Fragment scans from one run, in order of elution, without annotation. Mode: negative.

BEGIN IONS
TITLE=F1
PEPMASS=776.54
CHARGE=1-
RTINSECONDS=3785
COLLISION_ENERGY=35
716.42 999
688.39 25
END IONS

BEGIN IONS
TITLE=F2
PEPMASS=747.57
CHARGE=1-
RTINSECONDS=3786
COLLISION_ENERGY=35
687.58 999
END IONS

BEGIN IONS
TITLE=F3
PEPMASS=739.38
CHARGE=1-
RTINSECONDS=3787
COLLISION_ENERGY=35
688.60 999
687.57 494
689.71 270
693.16 144
693.98 59
559.46 54
724.20 53
581.82 47
425.95 46
720.88 44
391.32 42
721.62 38
695.75 32
674.39 31
730.73 28
671.10 26
454.22 25
283.57 25
533.61 21
644.92 20
END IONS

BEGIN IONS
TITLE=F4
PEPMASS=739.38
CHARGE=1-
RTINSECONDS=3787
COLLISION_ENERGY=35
690.46 999
689.69 275
687.74 250
688.57 110
279.57 45
702.52 31
480.11 30
710.14 22
668.32 21
241.28 20
END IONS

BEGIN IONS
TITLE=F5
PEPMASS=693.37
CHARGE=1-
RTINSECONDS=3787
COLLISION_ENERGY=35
415.25 999
295.25 375
397.16 204
675.43 49
277.25 40
235.13 25
END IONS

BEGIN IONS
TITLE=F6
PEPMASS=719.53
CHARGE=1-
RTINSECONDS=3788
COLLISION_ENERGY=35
659.59 999
END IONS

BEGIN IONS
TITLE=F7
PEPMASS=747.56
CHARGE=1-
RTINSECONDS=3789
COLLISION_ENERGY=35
687.60 999
END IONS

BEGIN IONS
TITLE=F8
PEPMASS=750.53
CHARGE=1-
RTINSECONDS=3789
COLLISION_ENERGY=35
690.47 999
689.76 313
688.58 22
END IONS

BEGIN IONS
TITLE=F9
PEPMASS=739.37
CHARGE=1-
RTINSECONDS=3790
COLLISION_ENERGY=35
690.51 999
689.68 342
687.51 128
281.17 70
694.20 66
723.02 40
688.52 39
609.44 37
721.75 29
623.27 22
478.55 21
END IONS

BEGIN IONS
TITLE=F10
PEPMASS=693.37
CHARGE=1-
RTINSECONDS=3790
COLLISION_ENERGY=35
415.13 999
295.28 350
397.17 251
656.85 28
235.02 21
571.42 20
END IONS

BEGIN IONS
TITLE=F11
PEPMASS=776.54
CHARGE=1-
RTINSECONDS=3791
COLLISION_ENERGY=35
716.48 999
689.30 32
717.50 23
688.39 22
548.03 20
END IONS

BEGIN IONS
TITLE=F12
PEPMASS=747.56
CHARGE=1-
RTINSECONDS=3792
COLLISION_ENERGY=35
687.58 999
END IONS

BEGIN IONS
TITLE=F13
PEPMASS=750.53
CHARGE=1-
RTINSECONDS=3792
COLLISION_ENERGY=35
690.52 999
689.77 386
END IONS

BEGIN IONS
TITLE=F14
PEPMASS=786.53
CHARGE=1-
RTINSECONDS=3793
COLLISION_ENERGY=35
699.44 999
419.27 116
417.33 71
437.37 50
415.30 48
283.35 40
281.32 36
END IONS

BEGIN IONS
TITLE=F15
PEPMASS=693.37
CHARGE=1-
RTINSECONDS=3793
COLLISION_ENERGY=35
415.21 999
295.29 344
397.24 297
305.20 31
235.21 27
256.28 22
END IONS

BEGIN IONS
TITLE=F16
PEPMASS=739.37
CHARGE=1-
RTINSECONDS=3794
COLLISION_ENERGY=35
690.41 999
687.73 200
688.80 106
279.25 74
704.15 35
694.25 29
693.54 27
721.92 24
696.34 21
END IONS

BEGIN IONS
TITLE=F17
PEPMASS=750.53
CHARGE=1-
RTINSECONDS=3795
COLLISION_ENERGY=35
690.49 999
689.73 297
END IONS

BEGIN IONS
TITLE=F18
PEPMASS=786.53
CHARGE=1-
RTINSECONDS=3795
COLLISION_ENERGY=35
699.39 999
419.24 105
283.29 55
417.37 48
415.20 37
437.22 34
435.19 21
END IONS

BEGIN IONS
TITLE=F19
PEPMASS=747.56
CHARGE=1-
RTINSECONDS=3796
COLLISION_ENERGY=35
688.64 999
687.82 234
END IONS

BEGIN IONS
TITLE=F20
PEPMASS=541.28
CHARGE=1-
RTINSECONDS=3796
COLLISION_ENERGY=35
313.27 999
449.44 88
480.39 58
295.27 57
183.26 24
END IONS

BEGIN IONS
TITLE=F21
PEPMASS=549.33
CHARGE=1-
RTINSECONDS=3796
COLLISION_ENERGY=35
313.35 999
253.17 308
295.40 33
531.18 21
END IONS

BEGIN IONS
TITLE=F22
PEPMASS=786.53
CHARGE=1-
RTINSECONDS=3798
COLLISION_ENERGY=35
699.42 999
419.27 155
417.27 101
283.28 64
437.36 40
415.35 36
281.34 29
279.30 20
END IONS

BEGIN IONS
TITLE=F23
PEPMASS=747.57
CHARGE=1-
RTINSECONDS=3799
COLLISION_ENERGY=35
688.62 999
687.60 329
END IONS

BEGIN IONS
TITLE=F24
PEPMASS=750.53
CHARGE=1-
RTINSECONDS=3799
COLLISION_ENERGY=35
691.61 999
690.73 344
689.80 44
END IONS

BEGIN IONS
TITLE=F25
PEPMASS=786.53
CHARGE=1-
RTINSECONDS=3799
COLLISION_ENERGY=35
699.44 999
700.42 791
419.31 171
420.33 79
417.33 71
283.34 58
281.38 47
437.38 39
418.21 37
END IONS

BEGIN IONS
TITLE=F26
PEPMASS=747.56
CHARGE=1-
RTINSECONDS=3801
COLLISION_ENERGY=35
688.60 999
687.66 256
END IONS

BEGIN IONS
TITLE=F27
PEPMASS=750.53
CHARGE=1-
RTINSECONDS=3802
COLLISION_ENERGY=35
691.57 999
690.46 350
END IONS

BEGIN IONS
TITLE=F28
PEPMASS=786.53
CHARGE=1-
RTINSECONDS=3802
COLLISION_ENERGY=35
700.42 999
699.44 954
419.29 197
417.35 102
437.21 79
283.30 75
420.24 51
281.26 33
282.50 31
415.14 29
418.29 28
435.24 23
END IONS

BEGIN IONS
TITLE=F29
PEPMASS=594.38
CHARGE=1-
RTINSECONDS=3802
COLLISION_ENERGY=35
534.35 999
END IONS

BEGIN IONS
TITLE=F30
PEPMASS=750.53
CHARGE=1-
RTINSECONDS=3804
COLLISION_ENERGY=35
691.48 999
690.42 367
END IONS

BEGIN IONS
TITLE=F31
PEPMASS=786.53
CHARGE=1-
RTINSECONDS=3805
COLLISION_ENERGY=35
699.94 999
700.59 819
417.28 551
419.62 206
418.95 146
283.24 122
698.87 93
284.47 33
END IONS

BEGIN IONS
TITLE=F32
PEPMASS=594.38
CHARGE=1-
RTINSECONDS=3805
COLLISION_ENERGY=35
534.38 999
END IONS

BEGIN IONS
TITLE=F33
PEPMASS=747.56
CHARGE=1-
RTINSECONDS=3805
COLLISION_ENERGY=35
689.63 999
688.82 265
659.62 50
END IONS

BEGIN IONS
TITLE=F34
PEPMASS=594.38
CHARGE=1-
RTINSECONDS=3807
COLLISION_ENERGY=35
534.38 999
END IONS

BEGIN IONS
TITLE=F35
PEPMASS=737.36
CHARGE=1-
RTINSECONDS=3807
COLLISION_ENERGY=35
691.21 999
687.63 913
722.42 124
677.53 72
415.16 62
676.36 58
397.36 55
693.22 53
235.34 45
647.37 45
588.93 33
293.51 31
661.81 31
673.03 27
659.55 25
608.98 25
559.31 21
594.97 21
END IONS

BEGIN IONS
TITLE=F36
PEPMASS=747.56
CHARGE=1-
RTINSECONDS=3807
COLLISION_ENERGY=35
689.72 999
688.80 250
687.70 64
END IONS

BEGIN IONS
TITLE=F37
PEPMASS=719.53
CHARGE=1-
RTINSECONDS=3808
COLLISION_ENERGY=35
659.62 999
END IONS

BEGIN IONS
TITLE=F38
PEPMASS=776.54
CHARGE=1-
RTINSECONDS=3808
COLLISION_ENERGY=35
716.49 999
END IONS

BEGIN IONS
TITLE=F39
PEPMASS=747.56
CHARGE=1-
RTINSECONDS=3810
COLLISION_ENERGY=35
689.60 999
688.74 129
687.71 44
END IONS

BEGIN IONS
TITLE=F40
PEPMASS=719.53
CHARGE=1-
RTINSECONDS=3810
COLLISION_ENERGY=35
659.53 999
END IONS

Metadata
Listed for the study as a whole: food metagenome, blank sample
Instrument: LTQ-FT (Thermo Fisher Scientific)
Sample: organism: food metagenome; food: Bread
Data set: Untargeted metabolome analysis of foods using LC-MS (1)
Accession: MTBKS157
